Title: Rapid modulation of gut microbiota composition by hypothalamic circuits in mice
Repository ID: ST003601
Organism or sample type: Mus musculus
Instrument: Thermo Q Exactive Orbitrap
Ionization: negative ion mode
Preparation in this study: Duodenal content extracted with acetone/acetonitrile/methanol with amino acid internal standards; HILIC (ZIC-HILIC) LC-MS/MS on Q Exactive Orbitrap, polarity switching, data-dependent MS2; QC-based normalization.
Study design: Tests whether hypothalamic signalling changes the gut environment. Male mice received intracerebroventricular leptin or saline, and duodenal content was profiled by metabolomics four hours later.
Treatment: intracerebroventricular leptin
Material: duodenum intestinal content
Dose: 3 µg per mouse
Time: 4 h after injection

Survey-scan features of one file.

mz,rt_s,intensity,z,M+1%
182.9982,819,1.1e5,-,-
229.9376,819,8.5e4,-,-
273.1204,823,6.2e5,-,-
606.0745,823,3.8e5,-,-
91.0273,823,3.6e5,-,-
319.1261,823,2.3e5,-,-
454.3039,823,1.4e5,-,-
382.1222,823,1.1e5,-,-
182.9786,823,7.9e4,-,-
218.0788,826,5.1e5,-,-
346.1372,826,1.1e5,-,-
360.1529,826,6.1e4,-,-
103.0048,826,5.5e4,-,-
143.0362,826,5.1e4,-,-
327.0940,826,4.6e4,-,-
243.0625,826,3.5e4,-,-
137.1058,826,3.5e4,-,-
259.1046,829,4.5e5,-,-
86.0001,829,3.0e5,-,-
435.2362,829,2.4e5,-,-
289.1154,829,2.3e5,-,-
148.0450,829,2.1e5,-,-
182.9828,829,1.7e5,-,-
322.1009,829,1.4e5,-,-
164.9581,829,8.7e4,-,-
322.0450,829,8.3e4,-,-
320.1105,829,6.9e4,-,-
258.9156,829,5.9e4,-,-
118.9053,829,4.7e4,-,-
295.2281,829,4.6e4,-,-
450.2863,829,4.0e4,-,-
266.0880,829,3.7e4,-,-
125.0006,829,3.7e4,-,-
115.0162,829,3.2e4,-,-
255.2328,829,3.2e4,-,-
68.9958,832,3.7e5,-,-
169.0516,832,1.2e5,-,-
135.9722,832,6.9e4,-,-
493.1173,832,6.1e4,-,-
110.9866,832,6.0e4,-,-
226.9968,832,5.2e4,-,-
112.0417,832,4.3e4,-,-
163.0412,832,4.1e4,-,-
84.9912,832,3.7e4,-,-
232.0942,835,8.3e5,-,-
188.0685,835,3.6e5,-,-
182.9862,835,2.8e5,-,-
248.9220,835,2.3e5,-,-
295.0896,835,2.0e5,-,-
175.0258,835,1.8e5,-,-
90.9947,835,1.3e5,-,-
254.0154,835,1.1e5,-,-
172.9588,835,8.7e4,-,-
96.0100,835,6.1e4,-,-
190.0553,835,4.9e4,-,-
220.9629,835,4.7e4,-,-
227.1408,835,4.3e4,-,-
116.9085,835,4.2e4,-,-
167.0472,835,4.1e4,-,-
69.0095,835,3.7e4,-,-
170.0470,835,3.2e4,-,-
292.1149,839,5.0e5,-,-
66.0098,839,1.3e5,-,-
417.1742,839,1.2e5,-,-
301.1308,839,1.1e5,-,-
182.9808,839,1.0e5,-,-
355.1114,839,8.3e4,-,-
534.2160,839,6.4e4,-,-
420.1742,839,6.1e4,-,-
130.9587,839,5.6e4,-,-
248.0778,839,4.9e4,-,-
82.9547,839,4.7e4,-,-
431.1900,839,4.1e4,-,-
148.9712,839,3.7e4,-,-
143.0724,839,3.1e4,-,-
245.0893,842,3.1e5,-,-
433.1690,842,2.4e5,-,-
235.9539,842,2.3e5,-,-
91.0294,842,1.4e5,-,-
203.9374,842,7.8e4,-,-
217.9922,842,6.8e4,-,-
249.9424,842,6.6e4,-,-
194.9250,842,4.1e4,-,-
124.0164,842,3.7e4,-,-
240.9111,842,3.2e4,-,-
156.0063,842,2.7e4,-,-
144.0314,845,3.1e5,-,-
102.0206,845,3.1e5,-,-
121.0308,845,2.4e5,-,-
357.2510,845,2.0e5,-,-
155.0474,845,1.7e5,-,-
399.0464,845,1.4e5,-,-
187.0986,845,8.2e4,-,-
158.0470,845,7.4e4,-,-
140.0366,845,6.6e4,-,-
172.0989,845,6.6e4,-,-
178.9782,845,4.8e4,-,-
218.1039,845,4.8e4,-,-
114.9911,845,4.6e4,-,-
235.9265,845,4.4e4,-,-
271.2278,845,4.1e4,-,-
135.0464,845,3.9e4,-,-
210.9323,845,3.6e4,-,-
221.9035,845,3.5e4,-,-
173.0830,845,3.3e4,-,-
199.0729,845,3.2e4,-,-
110.0261,845,3.0e4,-,-
141.0206,845,3.0e4,-,-
377.1315,848,2.2e5,-,-
349.1369,848,1.9e5,-,-
90.9932,848,1.6e5,-,-
482.2368,848,1.0e5,-,-
229.0061,848,8.6e4,-,-
133.0176,848,7.0e4,-,-
458.2981,848,6.8e4,-,-
248.9605,848,6.8e4,-,-
396.1890,848,6.1e4,-,-
255.0294,848,6.0e4,-,-
174.0418,848,5.2e4,-,-
385.1134,848,4.9e4,-,-
200.0938,848,3.7e4,-,-
88.9886,848,3.7e4,-,-
137.0467,848,3.3e4,-,-
180.9008,848,3.2e4,-,-
152.9971,848,3.2e4,-,-
362.8758,848,3.1e4,-,-
174.0995,848,2.5e4,-,-
218.0787,852,4.9e5,-,-
361.1918,852,8.5e4,-,-
281.0738,852,8.0e4,-,-
142.9829,852,7.5e4,-,-
72.9933,852,6.7e4,-,-
147.0311,852,6.7e4,-,-
197.9638,852,5.4e4,-,-
107.9951,852,4.4e4,-,-
242.0520,852,3.4e4,-,-
181.9481,852,2.7e4,-,-
169.0630,852,2.6e4,-,-
91.0277,855,3.8e5,-,-
68.9958,855,3.3e5,-,-
162.8403,855,1.8e5,-,-
376.1475,855,1.5e5,-,-
124.0416,855,7.9e4,-,-
63.9926,855,5.5e4,-,-
160.0626,855,5.0e4,-,-
134.0009,855,3.8e4,-,-
178.0521,855,3.5e4,-,-
180.9740,858,1.7e5,-,-
157.0129,858,1.1e5,-,-
102.9578,858,1.1e5,-,-
189.8588,858,1.0e5,-,-
157.9773,858,8.8e4,-,-
368.1944,858,8.6e4,-,-
514.2838,858,6.3e4,-,-
214.8805,858,5.8e4,-,-
174.0029,858,5.7e4,-,-
233.9305,858,4.4e4,-,-
439.2317,858,3.8e4,-,-
267.9527,858,3.4e4,-,-
134.0507,858,3.2e4,-,-
269.0881,858,2.6e4,-,-
311.2229,858,2.4e4,-,-
160.8431,861,1.8e5,-,-
90.9861,861,7.6e4,-,-
340.1419,861,6.6e4,-,-
208.9352,861,6.3e4,-,-
121.9453,861,4.8e4,-,-
82.9466,861,4.1e4,-,-
236.0053,861,3.6e4,-,-
267.1460,865,4.0e5,-,-
338.1834,865,3.7e5,-,-
129.9770,865,3.1e5,-,-
248.0889,865,2.7e5,-,-
401.1792,865,1.9e5,-,-
187.8617,865,1.7e5,-,-
404.1423,865,1.4e5,-,-
119.9482,865,1.2e5,-,-
605.2143,865,9.2e4,-,-
275.0993,865,7.9e4,-,-
164.8372,865,5.8e4,-,-
165.0760,865,3.0e4,-,-
183.0558,865,2.7e4,-,-
285.1024,868,2.2e5,-,-
132.0679,868,5.3e4,-,-
181.9384,868,3.7e4,-,-
90.9345,868,3.5e4,-,-
208.0550,868,2.9e4,-,-
148.0450,871,2.4e5,-,-
182.9976,871,1.2e5,-,-
296.9816,874,8.0e4,-,-
324.1681,874,6.7e4,-,-
183.0003,874,5.5e4,-,-
280.0350,874,4.3e4,-,-
139.0049,874,4.1e4,-,-
137.0419,874,3.5e4,-,-
411.1304,877,6.1e5,1,11
245.0545,877,2.9e5,-,-
594.1965,877,1.6e5,-,-
122.9866,877,1.2e5,-,-
479.1175,877,8.9e4,-,-
